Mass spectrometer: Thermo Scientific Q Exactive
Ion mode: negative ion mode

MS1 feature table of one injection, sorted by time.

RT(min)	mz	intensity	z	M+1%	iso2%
12.63	140.963	1.7e5	-	-	-
12.63	156.998	9.6e4	-	-	-
12.63	203.023	6.1e4	-	-	-
12.64	218.006	9.3e4	-	-	-
12.65	141.070	2.0e5	-	-	-
12.67	223.020	1.5e5	-	-	-
12.67	220.996	3.4e4	-	-	-
12.67	136.863	3.3e4	-	-	-
12.70	140.964	2.0e5	-	-	-
12.70	154.940	3.3e4	-	-	-
12.70	120.987	3.0e4	-	-	-
12.71	156.998	8.8e4	-	-	-
12.72	204.970	6.1e4	-	-	-
12.72	299.006	3.9e4	-	-	-
12.73	141.071	2.0e5	-	-	-
12.74	314.946	4.2e4	-	-	-
12.74	224.803	4.1e4	-	-	-
12.76	136.863	3.0e4	-	-	-
12.79	181.009	6.9e4	-	-	-
12.80	246.981	5.4e4	-	-	-
12.81	142.996	3.2e4	-	-	-
12.82	174.992	2.0e5	-	-	-
12.82	140.964	1.6e5	-	-	-
12.82	105.955	3.7e4	-	-	-
12.83	131.035	9.1e4	-	-	-
12.83	97.000	5.2e4	-	-	-
12.83	132.982	3.8e4	-	-	-
12.85	143.915	1.1e5	-	-	-
12.86	115.004	6.2e4	-	-	-
12.87	99.006	2.6e5	-	-	-
12.88	103.004	2.9e5	-	-	-
12.89	141.071	1.6e5	-	-	-
12.89	177.040	4.8e4	-	-	-
12.89	105.955	3.1e4	-	-	-
12.90	133.014	3.5e5	1	5	-
12.90	98.972	4.0e4	-	-	-
12.91	189.040	5.7e4	-	-	-
12.92	203.056	5.2e4	-	-	-
12.93	163.025	3.0e4	-	-	-
12.94	141.071	1.5e5	-	-	-
12.94	97.000	7.4e4	-	-	-
12.94	175.025	5.9e4	-	-	-
12.94	240.871	3.6e4	-	-	-
12.95	159.939	4.4e4	-	-	-
12.96	114.934	4.7e4	-	-	-
12.97	158.939	2.3e5	-	-	-
12.97	134.895	1.7e5	-	-	-
12.97	205.035	4.0e4	-	-	-
12.98	195.906	2.8e5	-	-	-
12.98	99.926	1.6e5	-	-	-
12.98	236.953	8.9e4	-	-	-
12.98	272.883	5.1e4	-	-	-
12.98	196.902	3.8e4	-	-	-
12.99	98.956	3.9e4	-	-	-
12.99	118.927	3.2e4	-	-	-
12.99	121.072	2.9e4	-	-	-
13.00	117.929	1.2e5	-	-	-
13.00	160.935	8.9e4	-	-	-
13.00	115.921	6.7e4	-	-	-
13.00	196.976	6.0e4	-	-	-
13.00	136.892	5.2e4	-	-	-
13.01	193.026	2.0e5	-	-	-
13.01	196.895	1.1e5	-	-	-
13.01	192.911	8.4e4	-	-	-
13.01	196.904	3.2e4	-	-	-
13.01	196.910	2.9e4	-	-	-
13.03	194.030	8.8e4	-	-	-
13.03	505.988	5.6e4	-	-	-
13.06	98.974	5.7e4	-	-	-
13.07	111.009	1.8e5	1	11	-
13.07	173.009	3.0e4	-	-	-
13.08	192.023	1.8e5	-	-	-
13.08	140.963	1.4e5	-	-	-
13.08	294.993	9.0e4	-	-	-
13.08	314.905	4.0e4	-	-	-
13.08	254.913	3.3e4	-	-	-
13.09	96.939	9.4e4	-	-	-
13.09	78.936	3.7e4	-	-	-
13.09	97.001	3.6e4	-	-	-
13.12	141.070	1.5e5	-	-	-
13.12	176.936	1.0e5	-	-	-
13.12	97.000	9.7e4	-	-	-
13.12	78.981	3.8e4	-	-	-
13.13	159.965	8.2e4	-	-	-
13.13	336.887	3.9e4	-	-	-
13.14	194.946	2.2e5	-	-	-
13.14	198.918	4.4e4	-	-	-
13.14	280.909	2.9e4	-	-	-
13.18	97.000	9.2e4	-	-	-
13.18	105.955	2.9e4	-	-	-
13.21	154.940	4.0e4	-	-	-
13.22	140.963	1.5e5	-	-	-
13.22	96.939	7.9e4	-	-	-
13.22	78.937	3.1e4	-	-	-
13.28	141.071	1.5e5	-	-	-
13.35	179.038	2.3e5	-	-	-
13.36	97.000	6.8e4	-	-	-
13.40	83.001	3.3e4	-	-	-
13.43	140.963	1.5e5	-	-	-
13.44	156.998	1.2e5	-	-	-
13.44	154.940	4.1e4	-	-	-
13.51	141.071	1.4e5	-	-	-
13.54	140.964	1.3e5	-	-	-
13.56	129.092	7.5e4	-	-	-
13.57	97.000	5.5e4	-	-	-
13.60	140.964	1.5e5	-	-	-
13.62	140.963	1.3e5	-	-	-
13.62	193.026	5.4e4	-	-	-
13.63	96.939	4.5e4	-	-	-
13.66	140.964	1.5e5	-	-	-
13.67	96.939	5.3e4	-	-	-
13.67	154.940	4.2e4	-	-	-
13.67	83.001	3.6e4	-	-	-
13.67	94.951	3.1e4	-	-	-
13.70	98.974	3.2e4	-	-	-
13.73	143.108	1.6e5	-	-	-
13.75	140.963	1.5e5	-	-	-
13.75	198.954	7.8e4	-	-	-
13.76	98.974	3.1e4	-	-	-
13.81	83.050	3.2e4	-	-	-
13.83	140.963	1.3e5	-	-	-
13.84	98.974	3.1e4	-	-	-
13.86	105.955	3.0e4	-	-	-
13.88	101.061	9.6e4	-	-	-
13.96	141.070	1.5e5	-	-	-
13.96	155.063	4.1e4	-	-	-
13.96	83.049	3.6e4	-	-	-
13.99	140.963	1.5e5	-	-	-
13.99	193.026	4.4e4	-	-	-
13.99	94.951	3.2e4	-	-	-
14.00	154.940	4.1e4	-	-	-
14.01	96.939	4.8e4	-	-	-
14.01	83.001	3.5e4	-	-	-
14.01	120.987	2.9e4	-	-	-
14.06	193.026	4.6e4	-	-	-
14.13	97.000	4.1e4	-	-	-
14.14	141.070	1.4e5	-	-	-
14.24	98.974	2.9e4	-	-	-
14.25	155.063	4.1e4	-	-	-
14.26	155.064	3.6e4	-	-	-
14.30	140.963	1.5e5	-	-	-
14.30	96.939	4.4e4	-	-	-
14.30	154.940	4.0e4	-	-	-
14.30	83.001	3.5e4	-	-	-
14.30	94.951	3.1e4	-	-	-
14.32	140.962	6.5e4	-	-	-
14.33	97.000	4.4e4	-	-	-
14.33	83.049	3.5e4	-	-	-
14.33	105.955	3.2e4	-	-	-
14.37	193.026	4.2e4	-	-	-
14.39	141.071	1.5e5	-	-	-
14.39	155.063	4.2e4	-	-	-
14.39	95.010	3.4e4	-	-	-
14.40	140.963	6.5e4	-	-	-
14.45	141.071	1.5e5	-	-	-
14.48	115.077	1.5e5	1	8	-
14.51	156.998	1.3e5	-	-	-
14.52	95.011	3.1e4	-	-	-
14.54	171.139	1.2e5	-	-	-
14.55	140.963	1.4e5	-	-	-
14.57	154.940	4.1e4	-	-	-
14.66	193.026	3.1e4	-	-	-
14.73	141.071	1.4e5	-	-	-
14.80	140.964	7.1e4	-	-	-
14.84	140.963	1.5e5	-	-	-
14.87	204.970	5.8e4	-	-	-
14.88	276.931	3.5e4	-	-	-
14.88	162.960	3.0e4	-	-	-
14.89	193.026	3.7e4	-	-	-
14.90	97.001	3.7e4	-	-	-
15.01	340.924	3.6e4	-	-	-
15.02	157.123	2.1e5	-	-	-
15.03	155.064	3.6e4	-	-	-
15.04	140.963	1.0e5	-	-	-
15.06	140.964	1.4e5	-	-	-
15.06	199.170	1.4e5	1	16	-
15.09	179.038	2.1e5	-	-	-
15.11	141.071	1.3e5	-	-	-
15.15	280.957	4.0e4	-	-	-
15.20	141.071	1.2e5	-	-	-
15.21	94.951	3.4e4	-	-	-
15.24	83.001	3.5e4	-	-	-
15.27	96.939	3.8e4	-	-	-
15.30	179.038	2.1e5	-	-	-
15.31	140.963	1.5e5	-	-	-
15.33	217.108	3.0e4	-	-	-
15.35	97.000	4.7e4	-	-	-
15.35	83.049	3.6e4	-	-	-
15.37	134.865	1.0e5	-	-	-
15.37	77.015	4.4e4	-	-	-
15.37	255.197	3.9e4	-	-	-
15.38	140.963	1.8e5	-	-	-
15.38	127.001	1.1e5	-	-	-
15.38	161.045	1.1e5	-	-	-
15.38	86.025	5.5e4	-	-	-
15.38	193.026	5.1e4	-	-	-
15.38	83.001	4.3e4	-	-	-
15.38	120.987	3.6e4	-	-	-
15.40	134.866	6.1e4	-	-	-
15.40	246.981	4.7e4	-	-	-
